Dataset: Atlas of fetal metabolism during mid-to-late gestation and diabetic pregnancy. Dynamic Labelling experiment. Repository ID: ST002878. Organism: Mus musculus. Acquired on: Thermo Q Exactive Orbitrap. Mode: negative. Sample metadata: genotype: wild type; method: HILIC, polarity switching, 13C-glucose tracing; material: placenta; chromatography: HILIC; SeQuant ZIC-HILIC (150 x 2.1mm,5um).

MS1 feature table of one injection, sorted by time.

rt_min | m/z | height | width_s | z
2.13 | 241.0716 | 3.0e4 | 20 | -
2.13 | 147.0646 | 2.9e4 | 44 | -
2.18 | 172.9563 | 1.1e5 | 80 | -
2.18 | 240.0839 | 1.0e5 | 24 | -
2.18 | 154.9457 | 8.1e4 | 80 | -
2.18 | 146.0806 | 6.1e4 | 33 | -
2.18 | 483.9447 | 5.0e4 | 31 | -
2.18 | 231.0760 | 4.3e4 | 34 | -
2.18 | 523.9370 | 4.0e4 | 31 | -
2.18 | 629.9010 | 3.2e4 | 27 | -
2.18 | 325.1060 | 3.0e4 | 17 | -
2.18 | 168.0566 | 2.4e4 | 67 | -
2.18 | 368.0297 | 2.0e4 | 17 | -
2.18 | 128.0159 | 1.4e4 | 27 | -
2.18 | 166.0623 | 1.1e4 | 20 | -
2.24 | 108.0439 | 1.2e4 | 60 | -
2.24 | 136.9414 | 1.0e4 | 51 | -
2.29 | 194.0114 | 9.5e4 | 27 | -
2.29 | 217.0162 | 5.3e4 | 13 | -
2.29 | 179.0099 | 4.5e4 | 13 | -
2.29 | 109.0279 | 4.1e4 | 13 | -
2.29 | 166.0455 | 2.7e4 | 57 | -
2.29 | 74.9893 | 2.5e4 | 38 | -
2.29 | 248.0529 | 1.8e4 | 41 | -
2.29 | 498.8167 | 1.4e4 | 31 | -
2.29 | 221.0804 | 1.3e4 | 51 | -
2.29 | 192.0321 | 1.3e4 | 27 | -
2.29 | 114.0544 | 1.1e4 | 54 | -
2.29 | 199.1074 | 1.0e4 | 20 | -
2.35 | 177.0212 | 5.8e4 | 34 | -
2.35 | 246.0559 | 5.3e4 | 44 | -
2.35 | 392.8529 | 3.8e4 | 47 | -
2.35 | 118.0394 | 3.2e4 | 77 | -
2.35 | 458.8243 | 2.5e4 | 44 | -
2.35 | 394.8495 | 1.4e4 | 38 | -
2.35 | 337.2005 | 1.3e4 | 34 | -
2.35 | 83.9607 | 1.2e4 | 38 | -
2.35 | 74.9604 | 1.1e4 | 31 | -
2.41 | 202.0495 | 1.2e5 | 18 | -
2.41 | 252.0865 | 8.4e4 | 57 | 1
2.41 | 203.0183 | 4.1e4 | 24 | -
2.41 | 123.9005 | 4.0e4 | 64 | -
2.41 | 196.0637 | 2.7e4 | 48 | -
2.41 | 332.0575 | 2.5e4 | 18 | -
2.41 | 224.0115 | 2.2e4 | 41 | -
2.41 | 288.8863 | 2.1e4 | 41 | -
2.41 | 255.0966 | 1.9e4 | 54 | -
2.41 | 296.0810 | 1.8e4 | 17 | -
2.41 | 354.8575 | 1.8e4 | 44 | -
2.41 | 182.9218 | 1.7e4 | 48 | -
2.41 | 369.9680 | 1.5e4 | 38 | -
2.41 | 210.0428 | 1.4e4 | 54 | -
2.41 | 118.9501 | 1.4e4 | 38 | -
2.41 | 227.0555 | 1.4e4 | 31 | -
2.41 | 134.8635 | 1.3e4 | 14 | -
2.41 | 329.9756 | 1.2e4 | 38 | -
2.41 | 162.0294 | 9.7e3 | 31 | -
2.41 | 208.9331 | 9.5e3 | 27 | -
2.46 | 124.9898 | 1.0e5 | 14 | -
2.46 | 246.8967 | 9.5e4 | 44 | -
2.46 | 114.9347 | 6.2e4 | 181 | -
2.46 | 286.8892 | 6.1e4 | 44 | -
2.46 | 180.9246 | 5.5e4 | 44 | -
2.46 | 352.8603 | 4.7e4 | 47 | -
2.46 | 127.0497 | 3.6e4 | 34 | -
2.46 | 96.9585 | 2.5e4 | 24 | -
2.46 | 132.8662 | 2.4e4 | 38 | -
2.46 | 116.9328 | 2.4e4 | 60 | -
2.46 | 92.9265 | 1.9e4 | 28 | -
2.46 | 130.9296 | 1.5e4 | 51 | -
2.46 | 94.9759 | 1.0e4 | 27 | -
2.46 | 108.0551 | 9.1e3 | 28 | -
2.52 | 241.0816 | 3.9e4 | 31 | -
2.52 | 248.8938 | 3.1e4 | 48 | -
2.52 | 277.0584 | 3.1e4 | 24 | -
2.52 | 295.8893 | 1.7e4 | 41 | -
2.52 | 94.9235 | 1.2e4 | 24 | -
2.52 | 435.9392 | 1.1e4 | 31 | -
2.52 | 124.0388 | 9.9e3 | 61 | -
2.52 | 299.2579 | 9.3e3 | 27 | -
2.58 | 198.0393 | 2.4e4 | 38 | -
2.58 | 166.0470 | 2.0e4 | 34 | -
2.58 | 189.9251 | 1.3e4 | 38 | -
2.58 | 335.8821 | 9.6e3 | 24 | -
2.58 | 191.1062 | 8.1e3 | 14 | -
2.64 | 164.9847 | 5.0e4 | 17 | -
2.64 | 133.9901 | 2.8e4 | 21 | -
2.64 | 158.0595 | 2.5e4 | 24 | -
2.64 | 205.0339 | 2.3e4 | 14 | -
2.64 | 233.0110 | 1.8e4 | 17 | -
2.64 | 417.1779 | 1.5e4 | 41 | -
2.64 | 149.0339 | 1.1e4 | 14 | -
2.64 | 94.9822 | 9.4e3 | 34 | -
2.64 | 141.0542 | 9.3e3 | 40 | -
2.69 | 226.0471 | 3.4e4 | 24 | -
2.69 | 227.9958 | 2.4e4 | 17 | -
2.69 | 189.9696 | 1.8e4 | 24 | -
2.69 | 261.0427 | 1.7e4 | 34 | -
2.69 | 257.0766 | 1.4e4 | 17 | -
2.69 | 386.1802 | 1.2e4 | 57 | -
2.69 | 116.0489 | 1.0e4 | 13 | -
2.69 | 179.0546 | 9.0e3 | 20 | -
2.69 | 418.1818 | 8.5e3 | 17 | -
2.75 | 158.1250 | 1.7e4 | 60 | -
2.75 | 95.0235 | 1.2e4 | 51 | -
2.75 | 199.0055 | 1.1e4 | 27 | -
2.75 | 139.9366 | 1.0e4 | 31 | -
2.75 | 336.3257 | 1.0e4 | 44 | -
2.75 | 133.0643 | 8.9e3 | 31 | -
2.81 | 151.0497 | 1.7e5 | 23 | 1
2.81 | 136.9898 | 1.7e4 | 60 | -
2.81 | 81.0443 | 1.5e4 | 57 | -
2.81 | 195.0317 | 1.2e4 | 30 | -
2.81 | 109.9405 | 1.2e4 | 54 | -
2.81 | 328.1540 | 1.0e4 | 41 | -
2.86 | 132.0109 | 2.3e5 | 40 | -
2.86 | 179.0335 | 3.3e4 | 20 | -
2.86 | 154.9970 | 2.5e4 | 13 | -
2.86 | 153.9928 | 2.1e4 | 40 | -
2.86 | 220.9348 | 1.8e4 | 64 | -
2.86 | 136.0057 | 1.5e4 | 20 | -
2.86 | 161.0439 | 8.6e3 | 20 | -
2.92 | 113.0341 | 9.0e4 | 20 | -
2.92 | 143.0446 | 3.4e4 | 57 | -
2.92 | 208.0271 | 2.3e4 | 33 | -
2.92 | 168.9976 | 1.8e4 | 13 | -
2.92 | 177.0390 | 1.6e4 | 16 | -
2.92 | 188.0548 | 1.6e4 | 44 | -
2.92 | 222.0755 | 1.4e4 | 48 | -
2.92 | 186.0394 | 1.1e4 | 31 | -
2.97 | 155.0446 | 1.9e5 | 54 | 1
2.97 | 163.0700 | 5.5e4 | 57 | -
2.97 | 211.0144 | 3.8e4 | 54 | -
2.97 | 232.9233 | 2.8e4 | 26 | -
2.97 | 214.0341 | 2.1e4 | 19 | -
2.97 | 231.0430 | 1.9e4 | 30 | -
2.97 | 192.0774 | 1.9e4 | 40 | -
2.97 | 122.0231 | 1.9e4 | 51 | -
2.97 | 232.9963 | 1.9e4 | 47 | -
2.97 | 150.0213 | 1.4e4 | 33 | -
2.97 | 212.0525 | 1.3e4 | 33 | -
2.97 | 218.1115 | 1.3e4 | 23 | -
2.97 | 160.0057 | 1.2e4 | 26 | -
2.97 | 134.0067 | 1.1e4 | 27 | -
2.97 | 150.0002 | 1.0e4 | 33 | -
2.97 | 173.9558 | 9.6e3 | 37 | -
3.03 | 88.0389 | 1.2e5 | 50 | -
3.03 | 133.0487 | 5.3e4 | 30 | -
3.03 | 281.0879 | 3.5e4 | 36 | -
3.03 | 111.0548 | 3.0e4 | 54 | -
3.03 | 198.9529 | 2.4e4 | 67 | -
3.03 | 96.0075 | 2.3e4 | 67 | -
3.03 | 82.0283 | 2.3e4 | 64 | -
3.03 | 110.0344 | 2.1e4 | 67 | -
3.03 | 144.0286 | 1.9e4 | 30 | -
3.03 | 126.9033 | 1.7e4 | 67 | -
3.03 | 139.0496 | 1.6e4 | 54 | -
3.03 | 152.0449 | 1.6e4 | 19 | -
3.03 | 216.0865 | 1.5e4 | 40 | -
3.03 | 122.0342 | 1.4e4 | 40 | -
3.03 | 82.0396 | 1.4e4 | 57 | -
3.03 | 138.0656 | 1.3e4 | 51 | -
3.03 | 190.0163 | 1.2e4 | 16 | -
3.03 | 135.0282 | 1.2e4 | 13 | -
3.03 | 291.1987 | 1.1e4 | 54 | -
3.03 | 317.1238 | 9.7e3 | 16 | -
3.08 | 129.0176 | 1.4e5 | 23 | 1
3.08 | 193.0806 | 6.2e4 | 52 | -
3.08 | 180.0320 | 5.8e4 | 47 | -
3.08 | 227.0657 | 4.3e4 | 29 | -
3.08 | 262.0660 | 3.5e4 | 33 | -
3.08 | 310.1142 | 2.7e4 | 19 | -
3.08 | 180.0399 | 2.6e4 | 43 | -
3.08 | 284.0874 | 2.4e4 | 23 | -
3.08 | 309.1111 | 2.3e4 | 23 | -
3.08 | 184.0600 | 1.6e4 | 20 | -
3.08 | 96.9832 | 1.6e4 | 64 | -
3.08 | 120.9949 | 1.5e4 | 64 | -
3.08 | 250.0353 | 1.5e4 | 64 | -
3.08 | 260.9277 | 1.4e4 | 47 | -
3.08 | 158.1170 | 1.3e4 | 30 | -
3.08 | 260.1281 | 1.3e4 | 51 | -
3.08 | 242.1747 | 1.0e4 | 44 | -
3.13 | 110.9741 | 1.6e5 | 13 | -
3.13 | 117.0177 | 1.1e5 | 39 | -
3.13 | 187.9982 | 5.9e4 | 36 | -
3.13 | 238.0858 | 5.2e4 | 26 | -
3.13 | 159.0281 | 4.2e4 | 32 | -
3.13 | 149.0543 | 3.4e4 | 52 | -
3.13 | 114.0181 | 2.8e4 | 70 | -
3.13 | 174.0544 | 2.5e4 | 13 | -
3.13 | 328.0436 | 2.2e4 | 23 | -
3.13 | 112.0500 | 2.0e4 | 67 | -
3.13 | 194.0959 | 1.7e4 | 16 | -
3.13 | 250.1436 | 1.5e4 | 64 | -
3.13 | 100.0388 | 1.5e4 | 64 | -
3.13 | 473.9936 | 1.1e4 | 16 | -
3.19 | 255.0873 | 6.4e4 | 33 | -
3.19 | 168.0802 | 2.3e4 | 73 | -
3.19 | 215.0660 | 2.0e4 | 47 | -
